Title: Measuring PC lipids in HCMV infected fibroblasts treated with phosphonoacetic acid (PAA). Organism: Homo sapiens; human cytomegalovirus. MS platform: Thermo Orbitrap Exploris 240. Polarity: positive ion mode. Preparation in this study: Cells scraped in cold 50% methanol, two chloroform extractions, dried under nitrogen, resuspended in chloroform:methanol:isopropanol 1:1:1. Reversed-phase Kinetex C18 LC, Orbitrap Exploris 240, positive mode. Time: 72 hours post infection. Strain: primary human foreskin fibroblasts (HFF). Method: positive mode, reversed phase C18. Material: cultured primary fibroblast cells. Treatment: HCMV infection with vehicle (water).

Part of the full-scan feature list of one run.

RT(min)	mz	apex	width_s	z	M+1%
5.53	1310.9857	6.8e5	6	1	62
5.53	334.3315	3.2e5	4	-	-
5.53	878.5774	2.0e5	4	-	-
5.53	483.3468	1.8e5	15	-	-
5.53	362.9262	1.6e5	14	-	-
5.55	384.3472	4.2e5	37	-	-
5.55	366.3730	3.0e5	19	-	-
5.55	310.2311	2.0e5	26	-	-
5.55	495.4138	1.9e5	5	-	-
5.55	492.8837	1.4e5	19	-	-
5.55	662.4996	1.4e5	8	-	-
5.55	340.3485	1.1e5	5	-	-
5.56	696.5536	2.5e5	3	-	-
5.56	520.3995	1.1e5	8	-	-
5.58	879.5803	1.9e5	6	-	-
5.60	212.2008	3.4e5	34	-	-
5.63	432.4046	8.1e5	5	-	-
5.63	343.3205	7.3e5	7	-	-
5.63	578.4413	5.4e5	27	-	-
5.63	511.2547	4.3e5	6	-	-
5.63	443.2676	3.6e5	5	-	-
5.64	446.4203	6.5e5	4	-	-
5.64	826.7311	5.4e5	4	-	-
5.64	225.1961	5.1e5	126	-	-
5.64	812.7147	4.9e5	4	-	-
5.64	360.3469	4.5e5	6	-	-
5.64	481.3983	4.3e5	31	-	-
5.64	550.4095	3.8e5	5	-	-
5.66	1085.8757	6.8e5	5	-	-
5.66	406.3289	6.3e5	6	-	-
5.66	202.1802	4.9e5	8	-	-
5.68	216.1957	3.6e5	9	-	-
5.71	592.4568	3.4e5	24	-	-
5.76	906.5721	4.9e5	7	1	86
5.76	549.2405	3.9e5	20	-	-
5.76	430.9136	2.5e5	5	-	-
5.79	401.3414	8.5e5	4	-	-
5.79	838.6357	4.6e5	4	-	-
5.79	883.7184	3.5e5	4	-	-
5.79	560.4300	2.8e5	10	-	-
